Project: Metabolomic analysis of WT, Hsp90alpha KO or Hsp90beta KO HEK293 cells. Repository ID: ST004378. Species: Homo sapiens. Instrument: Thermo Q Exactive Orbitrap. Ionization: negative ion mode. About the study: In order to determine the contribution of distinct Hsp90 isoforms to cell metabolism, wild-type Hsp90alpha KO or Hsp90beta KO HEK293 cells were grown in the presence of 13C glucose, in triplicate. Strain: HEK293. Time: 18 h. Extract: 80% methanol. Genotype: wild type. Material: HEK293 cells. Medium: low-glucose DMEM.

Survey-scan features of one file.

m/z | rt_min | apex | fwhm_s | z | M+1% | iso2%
230.103 | 10.57 | 8.9e4 | 26 | - | - | -
88.988 | 10.57 | 8.3e4 | 38 | - | - | -
273.101 | 10.57 | 6.1e4 | 7 | - | - | -
110.899 | 10.57 | 4.9e4 | 19 | - | - | -
405.109 | 10.57 | 4.7e4 | 8 | - | - | -
208.935 | 10.59 | 3.9e5 | 22 | - | - | -
211.001 | 10.59 | 3.9e5 | 13 | - | - | -
578.030 | 10.59 | 2.9e5 | 16 | 1 | 19 | -
148.062 | 10.59 | 2.7e5 | 13 | - | - | -
228.051 | 10.59 | 2.1e5 | 14 | - | - | -
210.932 | 10.59 | 1.8e5 | 20 | - | - | -
206.049 | 10.59 | 1.8e5 | 13 | - | - | -
77.567 | 10.59 | 1.0e5 | 11 | - | - | -
200.057 | 10.59 | 9.9e4 | 27 | - | - | -
665.118 | 10.59 | 9.5e4 | 12 | - | - | -
339.063 | 10.59 | 8.6e4 | 7 | - | - | -
217.048 | 10.59 | 7.4e4 | 29 | - | - | -
357.142 | 10.59 | 7.4e4 | 19 | - | - | -
170.833 | 10.59 | 7.0e4 | 24 | - | - | -
180.030 | 10.59 | 4.4e4 | 10 | - | - | -
256.113 | 10.61 | 3.9e5 | 17 | - | - | -
229.083 | 10.61 | 3.7e5 | 26 | - | - | -
220.069 | 10.61 | 2.3e5 | 26 | - | - | -
250.093 | 10.61 | 2.2e5 | 16 | - | - | -
174.947 | 10.61 | 2.1e5 | 20 | - | - | -
358.126 | 10.61 | 2.1e5 | 13 | - | - | -
136.892 | 10.61 | 2.0e5 | 33 | - | - | -
545.071 | 10.61 | 1.5e5 | 14 | - | - | -
667.125 | 10.61 | 1.4e5 | 16 | - | - | -
154.087 | 10.61 | 1.2e5 | 32 | - | - | -
581.050 | 10.61 | 1.1e5 | 14 | - | - | -
348.108 | 10.61 | 9.9e4 | 16 | - | - | -
216.018 | 10.61 | 8.5e4 | 11 | - | - | -
140.072 | 10.61 | 8.4e4 | 30 | - | - | -
362.103 | 10.61 | 8.3e4 | 22 | - | - | -
294.087 | 10.61 | 7.9e4 | 19 | - | - | -
261.066 | 10.61 | 7.5e4 | 16 | - | - | -
725.085 | 10.61 | 6.2e4 | 13 | - | - | -
357.107 | 10.61 | 5.7e4 | 11 | - | - | -
159.103 | 10.61 | 5.1e4 | 19 | - | - | -
246.978 | 10.61 | 4.6e4 | 6 | - | - | -
97.973 | 10.61 | 4.2e4 | 26 | - | - | -
246.057 | 10.63 | 1.8e5 | 31 | - | - | -
662.609 | 10.63 | 1.0e5 | 11 | - | - | -
186.114 | 10.63 | 5.4e4 | 19 | - | - | -
187.072 | 10.65 | 1.6e5 | 14 | - | - | -
288.085 | 10.65 | 1.1e5 | 22 | - | - | -
272.007 | 10.65 | 9.3e4 | 14 | - | - | -
421.158 | 10.65 | 8.3e4 | 10 | - | - | -
170.057 | 10.65 | 8.0e4 | 27 | - | - | -
90.019 | 10.65 | 7.0e4 | 44 | - | - | -
126.936 | 10.65 | 5.0e4 | 19 | - | - | -
198.054 | 10.65 | 5.0e4 | 10 | - | - | -
180.067 | 10.65 | 4.9e4 | 17 | - | - | -
189.079 | 10.67 | 3.8e5 | 12 | - | - | -
171.066 | 10.67 | 3.1e5 | 23 | - | - | -
345.088 | 10.67 | 2.6e5 | 16 | - | - | -
134.943 | 10.67 | 2.1e5 | 29 | - | - | -
318.042 | 10.67 | 1.2e5 | 16 | - | - | -
344.095 | 10.67 | 9.5e4 | 16 | - | - | -
186.108 | 10.67 | 7.0e4 | 12 | - | - | -
778.032 | 10.67 | 6.9e4 | 18 | - | - | -
417.108 | 10.67 | 6.8e4 | 8 | - | - | -
169.098 | 10.67 | 5.9e4 | 27 | - | - | -
213.936 | 10.67 | 5.9e4 | 7 | - | - | -
269.145 | 10.67 | 4.5e4 | 6 | - | - | -
201.077 | 10.67 | 3.9e4 | 13 | - | - | -
348.087 | 10.69 | 3.2e5 | 16 | - | - | -
72.009 | 10.69 | 2.8e5 | 17 | - | - | -
108.902 | 10.69 | 6.8e4 | 25 | - | - | -
184.061 | 10.69 | 6.7e4 | 39 | - | - | -
78.238 | 10.69 | 6.5e4 | 7 | - | - | -
153.019 | 10.69 | 5.8e4 | 38 | - | - | -
432.129 | 10.71 | 1.5e5 | 10 | - | - | -
162.077 | 10.71 | 9.6e4 | 14 | - | - | -
435.119 | 10.71 | 8.7e4 | 13 | - | - | -
335.096 | 10.71 | 6.8e4 | 12 | - | - | -
188.093 | 10.71 | 6.1e4 | 16 | - | - | -
327.087 | 10.71 | 6.0e4 | 12 | - | - | -
164.035 | 10.71 | 5.7e4 | 55 | - | - | -
350.104 | 10.71 | 5.4e4 | 14 | - | - | -
134.025 | 10.71 | 5.0e4 | 16 | - | - | -
161.994 | 10.73 | 3.0e5 | 10 | - | - | -
143.022 | 10.73 | 1.6e5 | 14 | - | - | -
96.922 | 10.73 | 1.6e5 | 31 | - | - | -
282.065 | 10.73 | 1.4e5 | 17 | - | - | -
116.972 | 10.73 | 1.4e5 | 49 | - | - | -
105.032 | 10.73 | 1.4e5 | 12 | - | - | -
319.080 | 10.73 | 1.3e5 | 13 | - | - | -
152.884 | 10.73 | 1.3e5 | 19 | - | - | -
150.887 | 10.73 | 1.0e5 | 22 | - | - | -
163.991 | 10.73 | 1.0e5 | 8 | - | - | -
407.124 | 10.73 | 8.2e4 | 16 | - | - | -
116.929 | 10.73 | 7.9e4 | 23 | - | - | -
286.070 | 10.73 | 7.9e4 | 22 | - | - | -
145.019 | 10.73 | 6.3e4 | 10 | - | - | -
130.059 | 10.73 | 5.8e4 | 20 | - | - | -
104.038 | 10.75 | 2.5e5 | 11 | - | - | -
104.032 | 10.75 | 2.2e5 | 12 | - | - | -
292.090 | 10.75 | 1.8e5 | 19 | - | - | -
389.126 | 10.75 | 1.6e5 | 22 | - | - | -
324.062 | 10.75 | 1.0e5 | 20 | - | - | -
175.086 | 10.75 | 6.0e4 | 7 | - | - | -
104.041 | 10.75 | 5.9e4 | 10 | - | - | -
169.062 | 10.75 | 5.6e4 | 30 | - | - | -
391.123 | 10.75 | 5.5e4 | 17 | - | - | -
199.098 | 10.75 | 4.0e4 | 8 | - | - | -
152.030 | 10.77 | 2.4e5 | 10 | - | - | -
267.072 | 10.77 | 1.9e5 | 11 | - | - | -
275.082 | 10.77 | 1.3e5 | 10 | - | - | -
237.124 | 10.77 | 1.3e5 | 33 | - | - | -
150.023 | 10.77 | 1.2e5 | 8 | - | - | -
133.014 | 10.77 | 1.0e5 | 44 | - | - | -
135.895 | 10.77 | 6.7e4 | 27 | - | - | -
152.872 | 10.77 | 6.3e4 | 20 | - | - | -
273.101 | 10.77 | 5.9e4 | 10 | - | - | -
139.051 | 10.77 | 5.8e4 | 35 | - | - | -
91.031 | 10.77 | 5.3e4 | 23 | - | - | -
173.118 | 10.77 | 5.1e4 | 19 | - | - | -
203.056 | 10.77 | 4.6e4 | 13 | - | - | -
293.099 | 10.77 | 4.2e4 | 7 | - | - | -
307.073 | 10.79 | 2.9e5 | 8 | - | - | -
130.042 | 10.79 | 1.2e5 | 12 | - | - | -
845.185 | 10.79 | 8.4e4 | 11 | - | - | -
299.119 | 10.79 | 8.1e4 | 12 | - | - | -
149.024 | 10.79 | 6.2e4 | 46 | - | - | -
248.044 | 10.79 | 5.9e4 | 5 | - | - | -
142.014 | 10.79 | 5.8e4 | 7 | - | - | -
302.048 | 10.79 | 5.6e4 | 8 | - | - | -
211.061 | 10.79 | 5.0e4 | 17 | - | - | -
128.072 | 10.79 | 4.3e4 | 11 | - | - | -
459.060 | 10.80 | 3.0e5 | 8 | - | - | -
274.052 | 10.80 | 2.6e5 | 8 | - | - | -
78.959 | 10.80 | 2.6e5 | 6 | - | - | -
244.104 | 10.80 | 2.1e5 | 8 | - | - | -
461.057 | 10.80 | 2.1e5 | 8 | - | - | -
664.123 | 10.80 | 1.6e5 | 15 | - | - | -
277.071 | 10.80 | 1.2e5 | 10 | - | - | -
642.132 | 10.80 | 1.2e5 | 9 | - | - | -
198.108 | 10.80 | 1.1e5 | 10 | - | - | -
644.129 | 10.80 | 1.0e5 | 8 | - | - | -
217.083 | 10.80 | 9.0e4 | 12 | - | - | -
275.089 | 10.80 | 8.4e4 | 7 | - | - | -
139.017 | 10.80 | 6.5e4 | 8 | - | - | -
152.002 | 10.80 | 5.3e4 | 8 | - | - | -
162.031 | 10.80 | 5.2e4 | 51 | - | - | -
199.072 | 10.80 | 4.4e4 | 8 | - | - | -
139.040 | 10.80 | 4.3e4 | 14 | - | - | -
201.113 | 10.80 | 4.3e4 | 15 | - | - | -
241.094 | 10.82 | 3.6e5 | 8 | - | - | -
286.060 | 10.82 | 2.9e5 | 13 | - | - | -
266.088 | 10.82 | 2.5e5 | 9 | - | - | -
350.069 | 10.82 | 2.4e5 | 11 | - | - | -
220.093 | 10.82 | 1.9e5 | 13 | - | - | -
382.033 | 10.82 | 1.2e5 | 8 | - | - | -
202.072 | 10.82 | 1.1e5 | 13 | - | - | -
179.066 | 10.82 | 8.6e4 | 23 | - | - | -
192.018 | 10.82 | 7.4e4 | 11 | - | - | -
157.062 | 10.82 | 6.6e4 | 17 | - | - | -
162.056 | 10.82 | 5.7e4 | 9 | - | - | -
825.205 | 10.82 | 5.6e4 | 7 | - | - | -
117.075 | 10.82 | 4.2e4 | 9 | - | - | -
159.066 | 10.84 | 1.7e5 | 47 | - | - | -
220.887 | 10.84 | 5.9e4 | 27 | - | - | -
99.045 | 10.84 | 5.5e4 | 22 | - | - | -
112.052 | 10.84 | 5.1e4 | 11 | - | - | -
312.823 | 10.86 | 2.8e5 | 38 | - | - | -
168.035 | 10.86 | 2.1e5 | 8 | - | - | -
299.102 | 10.86 | 8.0e4 | 19 | - | - | -
250.103 | 10.86 | 7.4e4 | 9 | - | - | -
138.031 | 10.86 | 5.6e4 | 42 | - | - | -
157.025 | 10.86 | 5.5e4 | 12 | - | - | -
171.077 | 10.88 | 8.6e4 | 38 | - | - | -
70.470 | 10.88 | 8.4e4 | 9 | - | - | -
258.006 | 10.88 | 6.8e4 | 11 | - | - | -
748.177 | 10.88 | 5.6e4 | 11 | - | - | -
184.152 | 10.88 | 5.5e4 | 6 | - | - | -
199.134 | 10.88 | 4.8e4 | 8 | - | - | -
153.959 | 10.88 | 4.4e4 | 6 | - | - | -
221.030 | 10.88 | 4.1e4 | 13 | - | - | -
102.028 | 10.88 | 3.8e4 | 7 | - | - | -
529.122 | 10.90 | 3.1e5 | 12 | 1 | 21 | -
767.247 | 10.90 | 2.1e5 | 11 | 1 | 22 | 30
986.301 | 10.90 | 1.5e5 | 11 | - | - | -
534.138 | 10.90 | 9.0e4 | 7 | - | - | -
245.054 | 10.90 | 6.8e4 | 13 | - | - | -
332.351 | 10.90 | 6.7e4 | 6 | - | - | -
127.076 | 10.90 | 6.1e4 | 32 | - | - | -
203.075 | 10.90 | 5.9e4 | 15 | - | - | -
158.127 | 10.90 | 5.7e4 | 19 | - | - | -
173.045 | 10.90 | 5.6e4 | 16 | - | - | -
218.120 | 10.90 | 4.9e4 | 7 | - | - | -
155.035 | 10.90 | 4.5e4 | 7 | - | - | -
256.009 | 10.92 | 3.6e5 | 15 | - | - | -
803.224 | 10.92 | 3.6e5 | 11 | 1 | 30 | 72
198.061 | 10.92 | 2.4e5 | 15 | - | - | -
257.091 | 10.92 | 2.1e5 | 14 | - | - | -
287.101 | 10.92 | 1.2e5 | 14 | - | - | -
280.036 | 10.92 | 1.1e5 | 11 | - | - | -
624.144 | 10.92 | 1.1e5 | 8 | - | - | -
